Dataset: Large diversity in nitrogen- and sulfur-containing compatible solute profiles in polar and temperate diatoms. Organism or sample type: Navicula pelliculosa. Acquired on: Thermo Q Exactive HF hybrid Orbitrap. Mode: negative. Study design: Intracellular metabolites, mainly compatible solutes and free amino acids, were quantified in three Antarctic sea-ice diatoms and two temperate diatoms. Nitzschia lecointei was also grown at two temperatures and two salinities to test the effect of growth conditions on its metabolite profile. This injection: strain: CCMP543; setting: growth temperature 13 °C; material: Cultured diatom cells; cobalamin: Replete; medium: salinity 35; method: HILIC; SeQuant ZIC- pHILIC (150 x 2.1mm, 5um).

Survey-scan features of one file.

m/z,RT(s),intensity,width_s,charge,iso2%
111.055,946,4.1e5,5,-,-
147.067,946,4.1e5,6,-,-
65.997,946,3.8e5,7,-,-
175.062,946,3.8e5,12,-,-
95.024,946,3.7e5,6,-,-
186.078,946,3.6e5,9,-,-
149.046,946,3.4e5,7,-,-
138.066,946,3.3e5,7,-,-
162.067,946,3.0e5,13,-,-
189.078,946,3.0e5,5,-,-
93.008,946,3.0e5,12,-,-
161.046,946,2.9e5,10,-,-
121.040,946,2.9e5,15,-,-
125.035,946,2.6e5,7,-,-
160.051,946,2.5e5,8,-,-
172.062,946,2.3e5,8,-,-
177.078,946,2.3e5,11,-,-
202.073,946,2.1e5,8,-,-
108.056,946,2.0e5,13,-,-
190.073,946,2.0e5,8,-,-
198.078,946,1.9e5,12,-,-
135.055,946,1.7e5,11,-,-
184.062,946,1.6e5,8,-,-
87.019,946,1.5e5,72,-,-
94.029,946,1.5e5,10,-,-
96.056,946,1.4e5,8,-,-
166.061,946,1.4e5,11,-,-
112.039,946,1.3e5,4,-,-
87.044,946,8.7e4,9,-,-
60.869,947,5.5e5,27,-,-
157.051,947,5.5e5,7,-,-
171.067,947,5.0e5,6,-,-
116.024,947,2.3e5,12,-,-
137.035,947,2.3e5,8,-,-
216.089,947,2.0e5,8,-,-
173.083,947,1.7e5,16,-,-
113.035,947,1.3e5,11,-,-
120.056,948,6.4e5,12,-,-
90.009,948,4.7e5,8,-,-
187.062,948,2.8e5,15,-,-
173.046,948,2.2e5,11,-,-
133.040,948,2.0e5,12,-,-
185.083,948,1.7e5,8,-,-
89.013,948,1.7e5,12,-,-
183.067,948,1.6e5,4,-,-
119.060,948,1.6e5,8,-,-
210.078,948,1.4e5,4,-,-
174.067,948,1.3e5,7,-,-
203.093,948,1.1e5,7,-,-
61.005,949,2.7e5,28,-,-
227.450,949,1.8e5,7,-,-
137.940,950,1.4e5,44,-,-
96.968,950,1.1e5,17,-,-
102.055,954,1.0e5,7,-,-
110.024,954,1.0e5,11,-,-
96.976,954,1.3e5,7,-,-
60.869,955,4.4e5,5,-,-
61.998,955,1.9e5,7,-,-
188.954,955,1.3e5,5,-,-
152.917,955,9.2e4,9,-,-
76.969,956,3.5e5,28,-,-
214.081,956,2.3e5,22,-,-
259.023,956,1.1e5,5,-,-
61.027,957,2.9e5,21,-,-
191.093,957,1.0e5,6,-,-
198.956,957,8.1e4,7,-,-
61.009,959,1.7e5,28,-,-
143.107,961,1.2e5,24,-,-
246.930,961,9.4e4,8,-,-
107.037,962,1.2e5,7,-,-
115.039,962,1.1e5,15,-,-
115.075,963,1.2e5,52,-,-
180.958,964,2.9e5,24,-,-
108.019,964,1.9e5,5,-,-
123.901,965,1.2e5,5,-,-
117.018,965,1.1e5,7,-,-
238.948,966,1.1e5,7,-,-
60.974,967,1.5e5,21,-,-
84.008,967,1.4e5,36,-,-
60.975,967,1.3e5,7,-,-
66.009,968,5.4e5,10,-,-
123.055,968,5.3e5,21,-,-
97.040,968,2.6e5,10,-,-
133.984,968,1.5e5,37,-,-
164.046,968,1.4e5,17,-,-
113.035,968,1.3e5,10,-,-
131.082,969,6.3e5,19,-,-
183.067,970,1.1e5,9,-,-
116.024,972,2.0e5,13,-,-
173.082,972,1.7e5,18,-,-
135.055,972,1.3e5,8,-,-
134.981,973,1.6e5,92,-,-
88.003,973,1.3e5,7,-,-
91.021,974,1.2e5,35,-,-
60.869,975,6.2e5,20,-,-
227.448,975,2.0e5,43,-,-
105.045,976,5.7e5,7,-,-
122.035,976,5.1e5,13,-,-
131.035,976,5.1e5,7,-,-
118.040,976,4.9e5,5,-,-
98.955,976,4.0e5,4,-,-
160.051,976,2.2e5,16,-,-
96.056,976,1.6e5,19,-,-
172.062,976,1.6e5,15,-,-
123.019,976,1.4e5,11,-,-
142.040,976,1.1e5,8,-,-
150.030,976,8.6e4,15,-,-
144.056,977,2.4e5,19,-,-
190.073,977,1.7e5,32,-,-
137.940,977,1.4e5,16,-,-
112.039,977,1.0e5,11,-,-
61.017,978,5.5e5,7,-,-
66.009,978,4.2e5,9,-,-
65.997,978,4.0e5,5,-,-
69.008,978,2.0e5,7,-,-
111.019,978,1.8e5,32,-,-
72.008,978,1.3e5,11,-,-
119.060,978,1.2e5,12,-,-
95.979,979,1.6e5,4,-,-
237.125,979,1.3e5,8,-,-
61.007,980,2.1e5,7,-,-
139.050,980,1.4e5,7,-,-
188.954,981,1.2e5,28,-,-
161.082,981,9.0e4,7,-,-
238.949,982,1.2e5,11,-,-
61.009,982,2.3e5,13,-,-
110.024,982,8.0e4,13,-,-
214.080,983,2.4e5,22,-,-
115.039,983,1.4e5,17,-,-
61.027,984,3.6e5,18,-,-
91.021,984,1.2e5,7,-,-
228.070,984,1.2e5,5,-,-
135.030,985,9.1e4,9,-,-
60.869,988,6.0e5,12,-,-
82.029,989,6.3e5,5,-,-
107.024,989,4.3e5,9,-,-
108.019,989,4.0e5,6,-,-
100.039,989,1.5e5,10,-,-
61.010,990,1.4e5,7,-,-
80.011,990,1.1e5,8,-,-
61.036,991,3.1e5,21,-,-
114.935,991,1.5e5,69,-,-
95.979,991,1.1e5,28,-,-
123.901,991,9.5e4,9,-,-
146.035,992,1.9e5,35,-,-
171.012,992,1.6e5,53,-,-
210.078,992,1.0e5,8,-,-
157.051,993,4.1e5,7,-,-
177.078,993,2.1e5,20,-,-
201.078,993,1.4e5,11,-,-
61.004,994,2.6e5,19,-,-
174.974,994,8.2e4,8,-,-
111.019,995,1.7e5,11,-,-
135.055,995,1.4e5,11,-,-
164.046,995,1.1e5,9,-,-
152.917,996,9.3e4,7,-,-
61.027,997,2.5e5,10,-,-
97.040,998,2.2e5,14,-,-
127.050,998,1.1e5,10,-,-
139.050,998,1.0e5,8,-,-
60.869,999,5.1e5,7,-,-
112.998,999,1.3e5,20,-,-
141.001,999,1.3e5,74,-,-
110.043,1000,1.4e5,17,-,-
216.089,1000,1.1e5,7,-,-
89.023,1000,1.0e5,16,-,-
101.060,1000,8.4e4,10,-,-
61.003,1001,3.5e5,14,-,-
137.940,1001,8.7e4,7,-,-
116.927,1003,4.0e5,94,-,-
160.051,1003,2.8e5,7,-,-
187.062,1003,2.6e5,15,-,-
119.024,1003,2.6e5,12,-,-
161.046,1003,2.3e5,20,-,-
173.046,1003,1.6e5,38,-,-
172.062,1003,1.6e5,25,-,-
272.924,1003,1.5e5,8,-,-
117.018,1003,1.2e5,19,-,-
108.056,1003,1.2e5,10,-,-
96.969,1004,1.3e5,14,-,-
113.035,1004,1.2e5,21,-,-
214.080,1005,2.5e5,17,-,-
249.970,1006,1.4e5,13,-,-
280.906,1006,8.2e4,9,-,-
140.965,1008,3.3e5,60,-,-
228.070,1008,1.1e5,10,-,-
101.060,1010,1.2e5,8,-,-
102.055,1010,1.1e5,7,-,-
227.449,1010,2.1e5,36,-,-
143.107,1010,1.4e5,37,-,-
91.021,1010,1.2e5,15,-,-
60.947,1011,4.2e5,14,-,-
84.008,1011,1.3e5,15,-,-
165.077,1011,1.0e5,14,-,-
188.954,1012,1.5e5,36,-,-
115.075,1012,1.3e5,31,-,-
61.027,1013,3.1e5,10,-,-
337.907,1013,1.8e5,55,-,-
115.039,1013,1.7e5,8,-,-
206.163,1013,9.4e4,13,-,-
